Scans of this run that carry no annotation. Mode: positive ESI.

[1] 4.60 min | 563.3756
563.373 100
180.098 8
561.339 7
125.094 6
227.128 5
340.162 4
353.101 4
416.238 4
265.156 3
171.107 3
474.689 3
472.261 3
177.083 3
561.146 3
267.161 3
375.234 3
381.668 3
426.293 3
164.067 3
167.077 3
215.163 3
225.036 3
410.276 3
561.238 3
239.159 2
248.142 2
346.682 2
403.261 2

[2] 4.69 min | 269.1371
269.136 100
196.002 7
234.034 4
206.193 4
95.049 3
222.190 3
191.177 3
154.940 3
176.993 3
213.147 3
224.889 3
133.077 3
149.134 3
253.172 3
123.075 2
233.030 2
251.205 2
97.065 2
144.134 2
250.059 2

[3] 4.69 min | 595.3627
180.103 100
303.170 95
304.174 20
593.336 14
181.107 11
468.255 11
343.167 11
164.072 7
344.171 7
124.077 7
305.178 6

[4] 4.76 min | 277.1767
277.176 100
265.144 15
224.125 15
254.142 14
135.116 13
203.101 12
245.129 12
198.110 12
136.936 12
214.098 11
221.123 10
118.069 10
173.071 10
198.887 10
211.198 10
214.130 10
255.028 9
127.112 9
192.119 9
126.054 8
121.104 8
215.136 8
176.074 8
193.198 7
131.081 6
139.110 6
161.092 6
197.156 6

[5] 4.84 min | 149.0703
105.035 100
104.984 12
75.967 8
89.060 8
133.027 7

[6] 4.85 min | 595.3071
595.313 100
337.103 23
593.329 23
407.203 22
592.323 9
209.081 9
409.202 7
125.094 7
592.409 7
279.157 6
149.995 5
410.227 5
231.034 5
387.234 5
186.186 5
435.240 5
398.651 5
435.205 5
213.010 4
227.126 4
364.134 4
374.799 4
593.403 4
165.091 4
281.146 4
300.070 4
308.194 4
408.216 4

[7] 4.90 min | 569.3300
569.327 100
409.217 10
381.222 10
547.229 8
548.238 6
567.350 5
337.108 4
395.232 4
413.231 4
409.680 3
566.373 3
227.126 3
449.268 3
173.096 3
364.688 3
211.092 3
566.303 3
553.295 3
298.090 2
388.238 2
408.168 2
252.156 2
529.203 2
567.274 2
195.138 2
335.162 2
540.211 2
210.130 2

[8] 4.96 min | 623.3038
623.307 100
621.411 16
307.195 9
307.152 9
413.257 9
337.107 8
437.225 7
621.322 7
381.211 6
621.471 6
620.299 6
338.231 5
539.020 5
382.139 5
438.226 5
190.149 4
264.797 4
385.057 4
435.206 4
263.214 4
365.127 4
434.976 4
227.116 4
411.213 4
180.036 4
469.698 4
207.964 4
457.325 4

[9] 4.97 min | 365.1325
365.135 100
243.097 2
269.044 2
354.723 2
94.067 1
363.170 1
183.112 1
250.110 1
125.130 1
136.076 1
333.168 1
175.095 1
166.083 1
153.127 1
180.074 1
184.788 1
246.900 1
360.257 1
195.103 1
334.087 1
113.985 1
211.097 1
234.122 1
296.041 1
363.262 1
107.068 1
131.081 1
172.950 1

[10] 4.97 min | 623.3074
623.299 100
621.412 45
307.189 13
310.171 12
337.105 12
308.189 11
437.212 11
309.201 10
256.113 9
251.060 9
435.216 9
436.199 9
175.079 8
353.669 8
621.318 8
176.022 8
351.950 8
380.183 8
138.092 7
309.163 7
355.318 7
621.281 7
276.167 7
410.237 7
495.194 7
539.532 7
543.004 7
303.106 7

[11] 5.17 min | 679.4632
365.136 100
337.106 45
679.457 31
366.137 15
338.112 13
676.372 8
677.405 6
288.296 4

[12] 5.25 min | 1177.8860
357.280 100
785.594 46
358.283 26
786.597 23
375.291 13
787.602 6
339.269 6
376.295 4

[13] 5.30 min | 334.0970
149.060 100
334.097 17
105.033 12
150.064 12

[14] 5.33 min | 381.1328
381.130 100
243.221 8
320.103 8
149.139 6
231.014 6
299.007 6
358.014 6
93.030 6
319.101 6
316.171 6
105.034 6
122.098 6
205.018 6
347.056 6
175.148 5
231.103 5
293.119 5
350.943 5
135.051 5
151.039 5
186.091 5
191.139 5
209.107 5
357.216 5
193.115 4
224.172 4
283.244 4
365.242 4

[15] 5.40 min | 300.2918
282.282 100
283.284 33
252.270 11
264.273 7
121.104 7
300.290 5
137.132 5
109.101 4

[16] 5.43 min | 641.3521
227.129 100
453.249 65
415.230 37
397.216 36
623.338 35
624.349 24
454.251 23
337.107 22
189.115 21
149.062 17
638.402 14
435.201 13
171.101 12
398.219 12
397.178 11
510.941 11
299.272 11
623.279 11
283.158 11
125.097 10
245.138 10
397.094 10
420.198 10
233.071 9
331.155 9
369.203 9
639.324 9
299.047 9

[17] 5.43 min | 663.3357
337.105 100
663.337 79
349.197 11
475.228 10
437.216 10
365.137 9
353.099 9
337.057 7
661.425 7
97.069 6
249.108 6
249.076 6
321.238 6
365.169 6
144.077 5
293.107 5
491.117 5
211.845 5
347.230 5
149.039 5
233.077 5
551.307 5
227.137 5
229.919 5
222.125 5
317.124 5
476.245 5
386.180 4

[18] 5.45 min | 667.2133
337.105 100
338.106 34
373.224 31
665.344 18
663.337 15
355.215 15
339.254 14
337.058 12
353.097 12
337.213 10
371.209 10
391.237 8
239.137 7
340.249 7
348.103 7
665.398 7
374.239 7
665.480 6
339.217 6
352.223 6
233.081 6
664.331 6
475.227 6
354.107 5
167.103 5
399.267 5
437.216 5
283.241 4

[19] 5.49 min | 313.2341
149.060 100
313.233 36
293.211 25
294.218 7
295.228 7
105.034 7

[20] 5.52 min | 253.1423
253.143 100
129.003 11
220.021 11
229.934 9
174.989 8
237.177 8
137.132 7
213.165 7
185.144 7
208.118 7
210.875 7
237.083 7
121.100 6
141.122 6
221.101 6

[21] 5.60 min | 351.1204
351.123 100
335.290 13
148.085 10
195.127 8
349.172 7
349.208 6
279.141 5
326.210 5
253.156 5
317.942 4
83.084 4
191.177 4
187.015 4
277.137 4
311.031 4
151.107 4
196.115 4
332.211 4
89.060 4
328.874 4
85.046 3
251.130 3
212.078 3
154.022 3
275.165 3
305.132 3
177.166 3
223.093 3

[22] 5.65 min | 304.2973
304.299 100
212.236 44
91.054 17
302.303 16
285.298 14
214.106 10
136.061 9
215.061 9
167.035 9
243.096 9
151.078 8
267.294 8
287.136 7
217.108 7
83.082 7
83.106 6
155.041 6
92.056 5
246.992 5
217.054 5
233.074 5
156.007 4

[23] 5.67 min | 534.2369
149.059 100
532.374 33
351.141 32
531.366 28
405.164 19
125.057 18
129.054 18
532.334 15
193.083 14
335.307 13
440.370 13
233.169 12
281.216 12
308.134 12
268.142 12
436.311 12
113.062 12
330.173 12
497.346 12
375.242 11
457.358 11
210.018 11
195.064 10
514.401 10
242.270 10
313.173 10
475.180 10
119.043 10

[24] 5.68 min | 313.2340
149.060 100
313.237 99
105.035 15
311.221 5

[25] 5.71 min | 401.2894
401.288 100
296.297 22
399.221 9
399.364 6
161.134 6
297.299 5
376.027 5
86.104 5
102.054 4
91.864 4
163.084 4
337.114 4
138.136 4
230.016 4
297.322 4
318.311 4
359.219 4
385.251 4
311.190 4
381.176 4
136.929 3
210.898 3
210.970 3
380.200 3
302.213 3
311.296 3
381.319 3
129.022 3

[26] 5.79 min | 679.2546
337.105 100
365.136 59
338.108 27
366.138 19

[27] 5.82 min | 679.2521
337.105 100
365.137 69
338.107 19
366.142 18

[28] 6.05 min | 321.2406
321.243 100
319.225 25
187.077 11
263.242 8
272.867 7
303.227 7
123.118 6
299.151 6
200.027 6
245.219 6
166.055 6
221.162 5
305.279 5
227.048 5
210.111 4
247.131 4
305.214 4
253.119 4
319.163 4
255.066 4

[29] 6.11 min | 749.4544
749.453 100
746.973 60
747.475 49
133.086 14
738.963 14
177.112 13
89.061 10
243.150 10
320.194 8
247.209 7
175.097 6
291.228 6
407.203 6
746.468 5
573.411 5
253.143 5
747.375 4
221.138 4
248.211 4
134.090 4
147.038 4
556.997 4
652.326 4
651.309 4
562.345 4
706.406 4
87.999 4
109.106 4

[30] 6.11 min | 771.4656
771.464 100
769.493 63
768.988 57
89.060 11
247.200 9
451.234 8
184.072 7
133.089 7
166.093 7
177.114 7
767.517 7
768.407 7
309.167 6
708.427 6
668.400 6
761.955 6
768.454 5
310.196 5
755.411 5
365.135 5
175.099 5
204.104 5
221.141 5
177.163 5
768.893 4
769.353 4
273.232 4
337.106 4

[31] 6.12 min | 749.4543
359.295 100
749.453 97
746.971 39
747.472 34
360.297 14
371.161 9
177.112 8
341.284 8
249.186 8
195.139 7
209.156 7
89.061 7
121.099 6
135.116 5
263.203 5
735.608 5
738.960 5
133.085 4
451.223 4
177.162 4
223.162 4
149.133 4

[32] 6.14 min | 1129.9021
359.295 100
753.603 32
360.298 24
754.606 16
341.284 12
323.274 6
735.593 6
195.139 5
263.201 5
361.301 4
149.132 4

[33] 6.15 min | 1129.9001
359.294 100
753.602 32
360.298 21
754.606 17
735.596 9
341.284 8
323.274 6
249.186 4
755.613 4
195.139 4
263.199 4

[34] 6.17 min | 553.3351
553.335 100
551.329 36
89.059 11
343.253 7
409.219 7
393.226 6
531.235 6
539.428 5
551.585 5
133.091 5
168.101 5
242.290 5
247.208 5
109.100 5
365.238 4
536.333 4
453.369 4
245.136 4
227.129 4
365.687 4
514.238 4
431.218 4
369.227 4
405.324 4
520.380 4
165.093 4
342.196 4
267.189 3

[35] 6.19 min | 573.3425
573.342 100
571.372 31
291.231 13
570.869 13
89.059 12
177.113 10
85.101 8
261.111 8
365.138 8
87.042 7
133.085 7
541.339 7
199.131 6
416.249 6
553.404 6
415.237 5
117.093 5
124.079 5
127.150 5
163.111 5
227.127 5
359.315 5
505.158 5
135.087 5
155.099 5
247.199 5
537.377 5
323.283 5

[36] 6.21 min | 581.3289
581.334 100
579.325 12
211.089 10
372.253 10
437.230 9
393.214 8
85.100 7
579.057 7
177.116 6
121.105 6
239.132 6
195.098 5
95.089 5
428.173 5
144.075 5
563.349 5
230.124 5
291.251 5
393.021 5
548.840 5
251.146 4
87.044 4
275.126 4
293.202 4
392.232 4
561.352 4
227.133 4
166.091 4

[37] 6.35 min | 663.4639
663.468 100
323.258 22
661.452 20
184.073 16
365.138 15
324.268 4
661.388 3
366.140 3
363.252 3
125.001 3
319.216 2
142.833 2
502.372 2
655.436 2
287.140 2
262.736 2
365.089 1
408.906 1
271.169 1
495.243 1
319.240 1
259.077 1
630.427 1
325.263 1
144.076 1
232.138 1
645.466 1
323.197 1

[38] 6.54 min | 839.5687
839.570 100
835.625 3
836.621 2
89.059 1
818.590 1
837.611 1
133.086 1
177.114 1
321.253 1

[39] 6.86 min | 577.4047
575.413 100
397.345 15
398.350 8

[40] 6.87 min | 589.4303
589.427 100
587.367 5
586.455 3
124.084 2
223.101 2
409.351 2
268.707 2
151.119 2
587.450 2
227.136 2
438.304 2
553.430 2
347.253 2
353.126 2
412.314 2
573.417 2
214.052 2
341.168 2
380.779 2
491.316 2
515.374 1
556.440 1
123.079 1
343.663 1
368.361 1
381.348 1
419.265 1
586.357 1

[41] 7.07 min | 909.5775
909.572 100
863.561 10
907.558 9
906.588 7
365.145 6
115.156 6
905.631 5
101.087 5
864.574 5
217.012 4
434.271 4
481.991 4
358.240 4
905.550 4
218.913 4
448.448 4
510.289 4
327.307 4
678.155 4
852.551 4
859.539 4
900.346 4
338.095 4
817.568 4
155.011 3
334.981 3
493.219 3
649.361 3

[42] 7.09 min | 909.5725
909.575 100
863.569 9
907.580 9
906.622 8
87.043 6
905.630 6
864.554 5
906.507 5
905.588 4
864.027 4
419.232 4
559.420 4
904.978 4
385.214 3
584.337 3
165.065 3
519.350 3
561.327 3
629.428 3
693.445 3
907.488 3
125.092 3
197.049 3
221.002 3
749.503 3
443.361 3
759.523 3
313.942 3

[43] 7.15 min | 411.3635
411.366 100
393.358 21
409.257 16
167.082 12
224.159 12
191.176 11
97.099 11
394.192 10
177.126 10
95.051 9
201.026 9
195.124 9
284.249 9
109.102 8
116.076 7
137.134 7
320.240 7
149.058 7
187.154 7
256.173 7
346.318 7
367.279 7
141.069 7
175.115 7
318.290 7
327.283 7
356.207 7
121.095 6

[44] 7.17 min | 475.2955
363.172 100
251.045 83
419.237 82
307.111 65
475.302 54
420.241 29
308.115 24
189.112 22
441.321 20
472.355 18
227.135 16
472.324 16
203.105 15
473.345 15
252.048 15
245.139 14
364.177 14
455.336 12
205.123 12
363.095 11
473.317 11
363.257 11
182.043 10
361.248 10
337.199 10
283.181 9
314.849 9
275.170 8

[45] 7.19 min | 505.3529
505.350 100
502.379 9
503.336 8
181.157 7
503.300 6
89.057 6
503.393 6
295.064 6
117.071 5
280.241 5
107.084 5
171.101 5
142.945 4
165.091 4
233.118 4
240.142 4
175.113 4
310.888 4
123.024 4
181.117 4
267.178 4
335.262 4
337.107 4
337.172 4
412.334 4
141.092 3
252.091 3
445.386 3

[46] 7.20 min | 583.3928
583.393 100
581.429 10
117.092 8
103.074 7
89.059 6
486.365 6
565.404 6
568.432 6
133.085 5
151.096 5
567.131 5
580.399 5
354.279 5
400.231 4
186.124 4
371.228 4
441.289 4
302.215 4
151.150 4
184.123 4
263.145 4
312.295 4
391.341 4
283.170 4
284.161 4
293.216 4
305.246 4
522.827 4

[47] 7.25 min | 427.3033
427.300 100
139.113 17
411.364 12
83.086 11
157.101 11
425.333 10
139.145 10
409.338 9
227.171 8
189.001 7
120.080 7
392.296 7
158.107 7
177.166 7
271.244 7
346.251 7
85.074 7
107.088 7
263.246 7
408.336 7
425.166 7
173.140 6
336.316 6
80.949 6
191.144 6
193.202 6
269.234 6
121.103 6

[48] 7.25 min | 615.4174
615.423 100
613.420 30
203.055 20
337.097 14
337.119 10
117.102 10
315.177 10
612.538 10
227.172 9
235.245 9
612.485 9
613.186 9
339.111 8
145.105 7
526.128 7
611.906 7
612.363 7
223.153 7
173.131 7
239.104 6
406.324 6
579.451 6
250.048 6
319.186 6
408.790 6
93.981 6
613.356 6
613.523 6

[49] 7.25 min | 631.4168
631.419 100
629.396 29
135.080 14
284.989 12
337.205 12
628.433 11
247.196 10
164.935 10
348.116 10
226.150 9
628.333 9
201.085 8
329.210 8
179.103 8
195.137 8
599.916 8
628.487 8
95.079 8
157.103 8
191.141 8
291.190 8
450.400 8
420.321 7
629.327 7
159.026 7
185.113 7
203.052 7
321.229 7

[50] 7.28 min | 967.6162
967.618 100
965.642 9
921.607 8
963.652 7
87.049 6
615.439 5
435.351 4
965.557 4
945.671 4
964.686 4
922.605 4
269.141 3
545.368 3
125.096 3
283.013 3
429.211 3
502.272 3
926.840 3
951.642 3
132.990 3
160.959 3
863.582 3
167.093 3
177.064 3
367.231 3
644.183 3
626.443 3
121.112 3

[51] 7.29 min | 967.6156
967.619 100
922.615 10
963.646 7
921.616 7
275.201 6
425.296 5
752.454 4
439.273 4
864.607 4
358.186 4
615.425 4
964.555 4
965.673 4
865.469 4
261.194 4
117.092 3
863.561 3
910.218 3
962.556 3
77.086 3
965.593 3
261.110 3
604.379 3
805.678 3
233.116 3
489.357 3
577.042 3
577.143 3

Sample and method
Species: Homo sapiens
MS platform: maXis
Preparation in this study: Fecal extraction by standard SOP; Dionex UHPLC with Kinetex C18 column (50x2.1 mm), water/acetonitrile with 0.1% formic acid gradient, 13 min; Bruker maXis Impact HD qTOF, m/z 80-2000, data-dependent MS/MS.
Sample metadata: material: feces
Data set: Danone fermentation study
Keywords: fecal, fermentation, fermented foods
